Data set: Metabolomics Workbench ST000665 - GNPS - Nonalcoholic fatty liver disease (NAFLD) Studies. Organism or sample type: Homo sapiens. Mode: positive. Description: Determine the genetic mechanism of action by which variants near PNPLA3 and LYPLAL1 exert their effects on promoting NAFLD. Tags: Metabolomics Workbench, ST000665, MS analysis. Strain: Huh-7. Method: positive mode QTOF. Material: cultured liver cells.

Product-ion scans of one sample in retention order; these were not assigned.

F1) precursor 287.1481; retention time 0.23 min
(59.061 43)
(69.042 18)
(88.074 21)
(100.110 44)
(106.960 50)
(113.056 100)
(116.961 32)
(132.082 22)
(138.994 31)
(141.934 34)
(150.126 35)
(154.923 18)
(166.984 59)
(167.013 51)
(182.959 17)
(184.161 85)
(214.142 18)
(214.941 25)
(224.193 33)
(227.033 26)
(227.043 33)
(252.193 77)
(269.182 36)
(270.168 18)
(270.196 33)
(270.210 75)
(270.262 88)
(287.146 77)

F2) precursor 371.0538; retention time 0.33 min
(59.060 11)
(80.943 5)
(116.962 44)
(129.049 7)
(134.972 6)
(184.846 5)
(195.026 100)
(232.966 8)
(268.251 53)
(268.932 15)
(268.954 4)
(298.269 5)
(310.984 19)
(329.000 13)
(329.078 6)
(355.062 5)
(355.204 7)

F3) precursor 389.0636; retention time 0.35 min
(71.037 4)
(88.063 9)
(116.968 28)
(177.043 100)
(195.035 72)
(230.049 12)
(283.051 38)
(336.056 14)
(371.058 14)
(371.128 6)
(389.059 6)

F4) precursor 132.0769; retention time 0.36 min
(69.069 6)
(86.094 95)
(87.051 6)
(90.052 100)

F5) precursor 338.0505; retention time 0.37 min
(71.040 33)
(80.947 6)
(88.062 32)
(162.058 11)
(164.032 53)
(174.013 8)
(174.845 11)
(177.042 100)
(179.043 85)
(221.021 9)
(230.053 16)
(242.018 20)
(280.087 21)
(297.068 11)

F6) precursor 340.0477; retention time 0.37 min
(88.067 4)
(112.895 12)
(164.031 18)
(165.984 10)
(170.864 4)
(176.005 21)
(176.034 6)
(176.067 100)
(177.043 6)
(179.039 43)
(181.038 16)
(181.057 4)
(217.012 10)
(254.818 7)
(286.772 13)
(303.906 15)

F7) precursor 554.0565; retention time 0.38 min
(112.895 58)
(114.892 18)
(149.992 9)
(165.989 15)
(166.956 12)
(192.038 11)
(193.996 20)
(208.013 14)
(210.004 34)
(210.060 14)
(225.968 12)
(226.021 100)
(242.005 22)
(244.780 18)
(246.777 18)
(270.823 16)
(294.872 16)
(303.929 8)
(304.739 16)
(321.928 8)
(322.721 17)
(332.002 13)
(372.024 18)
(374.011 32)
(389.994 14)
(390.034 12)
(421.895 24)
(455.823 15)

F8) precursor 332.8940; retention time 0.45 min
(136.940 100)
(234.918 62)
(332.895 16)

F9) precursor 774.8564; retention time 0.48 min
(112.898 7)
(136.939 16)
(218.943 31)
(231.290 6)
(234.917 21)
(300.949 12)
(316.920 100)
(332.894 27)
(340.886 6)
(398.920 8)
(398.948 11)
(414.892 35)
(422.889 9)
(480.929 38)
(496.894 53)
(496.918 14)
(512.855 7)
(512.879 12)
(578.820 23)
(578.901 55)
(578.928 6)
(594.850 13)
(594.875 56)
(610.869 8)
(676.870 55)
(676.897 8)
(714.834 14)
(774.850 69)

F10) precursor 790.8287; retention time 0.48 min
(136.939 16)
(176.876 8)
(218.944 30)
(234.914 28)
(234.935 10)
(300.953 6)
(316.922 64)
(332.894 26)
(332.910 31)
(398.920 16)
(414.883 30)
(414.914 8)
(496.893 55)
(512.796 11)
(512.871 31)
(550.793 9)
(594.872 100)
(610.851 49)
(692.822 39)
(692.839 13)
(692.868 15)
(730.966 7)
(790.826 38)

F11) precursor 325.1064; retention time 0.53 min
(133.101 2)
(160.898 5)
(223.971 1)
(226.180 2)
(243.228 3)
(325.103 100)

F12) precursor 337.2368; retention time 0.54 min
(59.063 16)
(81.040 4)
(96.931 18)
(107.047 3)
(115.050 4)
(121.062 10)
(143.084 6)
(151.112 3)
(181.142 5)
(201.046 9)
(216.944 8)
(236.918 9)
(238.987 6)
(254.912 9)
(254.977 31)
(279.087 64)
(279.112 11)
(301.211 9)
(319.219 18)
(337.233 100)

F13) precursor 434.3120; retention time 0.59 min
(59.062 5)
(119.086 49)
(120.089 32)
(121.092 9)
(135.080 19)
(136.084 15)
(137.086 6)
(282.142 5)
(283.144 9)
(417.217 100)
(434.312 30)

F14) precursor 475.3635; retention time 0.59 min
(59.062 15)
(100.112 8)
(376.259 94)
(475.362 100)

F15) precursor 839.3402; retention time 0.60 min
(425.134 28)
(453.167 100)
(839.340 12)

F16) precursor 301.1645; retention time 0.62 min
(55.020 27)
(98.976 8)
(98.987 6)
(113.060 100)
(131.083 4)
(132.934 5)
(136.941 9)
(155.088 6)
(180.977 90)
(180.999 10)
(189.005 12)
(196.923 7)
(240.983 9)
(241.013 6)
(266.223 10)
(284.289 6)

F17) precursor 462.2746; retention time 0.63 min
(119.086 28)
(120.088 17)
(121.092 4)
(135.080 8)
(136.083 6)
(281.132 3)
(282.142 5)
(283.142 6)
(296.118 3)
(399.214 2)
(416.215 15)
(417.215 55)
(462.276 100)

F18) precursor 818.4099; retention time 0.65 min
(119.086 10)
(281.138 7)
(387.176 22)
(404.202 15)
(415.212 100)
(432.236 45)
(818.409 15)

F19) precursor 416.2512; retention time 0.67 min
(119.086 100)
(120.090 61)
(135.081 6)

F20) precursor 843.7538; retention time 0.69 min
(415.211 15)
(416.220 9)
(429.250 7)
(429.275 7)
(429.307 5)
(437.184 11)
(437.206 5)
(453.170 100)
(454.171 5)
(455.169 5)
(473.265 5)

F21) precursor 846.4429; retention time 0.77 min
(119.086 11)
(281.139 6)
(415.212 100)
(432.238 46)
(846.441 19)

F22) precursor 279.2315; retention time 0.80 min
(67.056 7)
(81.072 8)
(95.086 7)
(98.977 100)
(121.102 4)
(135.117 4)
(149.023 31)
(158.997 61)
(159.033 41)
(173.052 6)
(177.007 8)
(177.044 5)
(201.047 55)
(219.018 7)
(219.054 16)
(219.092 7)
(261.221 6)
(279.233 48)

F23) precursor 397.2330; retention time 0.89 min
(59.065 6)
(100.112 10)
(149.025 15)
(150.028 9)
(216.949 6)
(256.964 15)
(274.981 5)
(295.033 6)
(319.195 100)
(320.195 4)
(337.112 5)
(337.202 46)
(355.209 8)
(380.213 9)
(397.235 36)

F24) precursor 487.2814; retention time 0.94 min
(59.062 18)
(73.078 3)
(88.076 2)
(100.115 3)
(101.115 2)
(146.871 3)
(195.037 5)
(197.120 2)
(203.144 3)
(217.022 5)
(232.982 7)
(242.131 6)
(293.131 2)
(293.220 11)
(324.903 4)
(366.954 2)
(382.896 2)
(427.011 18)
(427.038 2)
(427.114 7)
(427.168 5)
(427.225 7)
(427.296 2)
(443.128 5)
(445.019 3)
(470.338 5)
(470.363 8)
(487.279 100)

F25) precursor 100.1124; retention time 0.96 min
(53.041 5)
(55.057 100)
(83.087 74)
(100.114 54)

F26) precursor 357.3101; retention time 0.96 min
(59.063 100)
(239.132 14)
(257.155 4)
(297.001 5)
(338.975 5)
(340.216 6)
(357.309 29)

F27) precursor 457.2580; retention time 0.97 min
(57.071 6)
(59.062 6)
(71.087 7)
(113.132 8)
(119.087 6)
(133.100 9)
(161.131 29)
(180.980 48)
(195.036 5)
(198.989 35)
(232.983 11)
(251.004 5)
(256.970 5)
(293.041 5)
(311.119 18)
(319.195 100)
(320.196 8)
(337.110 6)
(337.206 87)
(355.221 13)
(396.991 8)
(397.121 32)
(397.201 5)
(397.225 25)
(415.137 11)
(423.240 40)
(440.269 73)
(457.262 34)

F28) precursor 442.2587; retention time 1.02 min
(59.063 4)
(83.087 12)
(100.113 100)
(263.127 12)
(322.141 6)
(397.202 5)
(442.261 96)

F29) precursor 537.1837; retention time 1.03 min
(116.969 9)
(195.036 100)
(343.218 11)
(416.972 5)

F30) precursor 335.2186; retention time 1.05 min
(59.063 12)
(67.065 2)
(107.057 2)
(135.114 3)
(195.049 6)
(200.130 3)
(229.154 1)
(256.964 6)
(275.126 8)
(275.146 2)
(293.144 2)
(335.219 100)

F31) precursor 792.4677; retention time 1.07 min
(184.078 13)
(279.175 6)
(457.234 8)
(490.294 5)
(494.294 8)
(494.322 100)
(672.322 9)
(709.927 16)
(732.413 10)
(732.449 7)
(775.587 48)
(792.465 41)

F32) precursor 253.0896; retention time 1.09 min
(59.063 37)
(116.968 62)
(134.979 8)
(195.036 100)
(253.093 11)

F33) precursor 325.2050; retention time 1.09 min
(265.147 100)
(283.158 23)

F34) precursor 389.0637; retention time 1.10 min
(116.968 34)
(134.978 5)
(195.036 100)
(371.055 23)
(389.064 7)

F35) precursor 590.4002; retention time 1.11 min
(89.059 4)
(133.085 4)
(146.979 8)
(162.953 3)
(177.105 3)
(221.140 6)
(247.209 2)
(291.228 7)
(311.246 2)
(313.273 6)
(330.741 3)
(345.209 4)
(385.273 7)
(396.231 2)
(407.256 12)
(441.312 3)
(457.221 2)
(510.425 6)
(516.296 6)
(530.288 4)
(531.245 37)
(532.265 3)
(532.284 2)
(532.298 3)
(555.267 2)
(555.297 9)
(581.884 19)
(590.398 100)

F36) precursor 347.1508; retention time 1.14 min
(60.064 1)
(100.118 3)
(217.016 15)
(252.150 8)
(265.147 19)
(287.151 11)
(289.171 11)
(329.246 29)
(347.155 100)

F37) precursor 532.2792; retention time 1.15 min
(86.098 1)
(162.956 4)
(184.078 1)
(233.194 2)
(277.217 2)
(293.180 1)
(321.238 1)
(403.235 2)
(473.209 23)
(515.368 9)
(532.276 100)

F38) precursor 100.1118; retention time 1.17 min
(55.058 100)
(83.088 71)
(100.115 51)

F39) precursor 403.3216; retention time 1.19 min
(59.065 23)
(95.086 1)
(116.968 2)
(125.106 5)
(149.095 1)
(149.138 1)
(159.111 3)
(171.121 3)
(173.132 4)
(187.150 4)
(217.037 4)
(297.236 4)
(342.971 4)
(343.231 4)
(367.286 20)
(367.309 12)
(385.287 1)
(385.322 15)
(386.200 3)
(403.322 100)

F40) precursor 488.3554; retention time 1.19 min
(89.061 5)
(121.067 4)
(133.085 8)
(165.088 6)
(177.112 5)
(209.117 4)
(233.195 3)
(271.160 5)
(277.216 8)
(321.241 6)
(347.258 7)
(359.211 27)
(471.328 69)
(488.357 100)

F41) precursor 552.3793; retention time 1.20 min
(184.073 46)
(494.323 100)
(552.384 13)

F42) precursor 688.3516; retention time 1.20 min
(184.074 40)
(274.275 5)
(476.311 4)
(494.322 100)
(688.351 20)

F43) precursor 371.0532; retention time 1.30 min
(59.063 23)
(116.968 40)
(118.985 4)
(134.979 5)
(152.989 11)
(195.037 68)
(268.267 9)
(291.161 4)
(293.004 7)
(310.988 6)
(311.012 5)
(313.326 4)
(329.010 12)
(336.303 3)
(353.053 4)
(353.321 8)
(371.057 100)

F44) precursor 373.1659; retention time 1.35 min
(59.061 5)
(151.092 2)
(195.036 2)
(212.200 1)
(251.013 2)
(271.941 17)
(274.031 2)
(291.165 9)
(312.967 1)
(313.154 17)
(331.168 12)
(355.278 4)
(355.326 1)
(356.116 14)
(373.168 100)

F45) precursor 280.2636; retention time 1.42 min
(95.087 3)
(98.975 35)
(99.980 4)
(113.062 6)
(121.033 3)
(122.032 3)
(133.103 3)
(149.023 14)
(149.033 6)
(150.026 13)
(158.996 12)
(159.031 11)
(160.001 16)
(160.035 14)
(174.058 6)
(177.014 4)
(178.015 4)
(201.046 16)
(202.049 23)
(203.175 3)
(205.094 4)
(206.089 6)
(220.054 5)
(220.095 6)
(245.218 4)
(250.251 8)
(263.160 7)
(280.264 100)

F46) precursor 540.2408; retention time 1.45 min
(179.983 9)
(184.074 5)
(251.188 4)
(327.197 22)
(343.197 10)
(477.658 6)
(479.186 100)
(482.313 5)
(497.194 16)
(497.218 11)
(499.284 5)
(522.328 5)
(540.247 100)

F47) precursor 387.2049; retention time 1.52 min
(267.164 100)
(285.175 21)
(327.184 17)
(345.200 5)

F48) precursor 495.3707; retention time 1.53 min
(184.073 29)
(185.076 10)
(195.033 8)
(217.018 51)
(259.067 5)
(267.162 100)
(285.177 21)
(301.073 14)
(375.126 5)
(435.163 11)
(495.364 76)

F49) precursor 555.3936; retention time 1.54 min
(137.047 4)
(184.073 37)
(185.077 8)
(267.163 100)
(285.176 26)
(327.191 7)
(435.144 7)
(495.168 7)
(495.373 81)
(496.337 15)
(497.271 18)
(497.346 81)
(513.398 7)
(555.391 25)

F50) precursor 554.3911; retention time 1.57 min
(184.074 46)
(478.326 5)
(496.340 100)
(554.392 14)

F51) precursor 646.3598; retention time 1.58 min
(117.070 15)
(315.175 100)
(332.202 16)
(367.195 9)
(368.199 10)
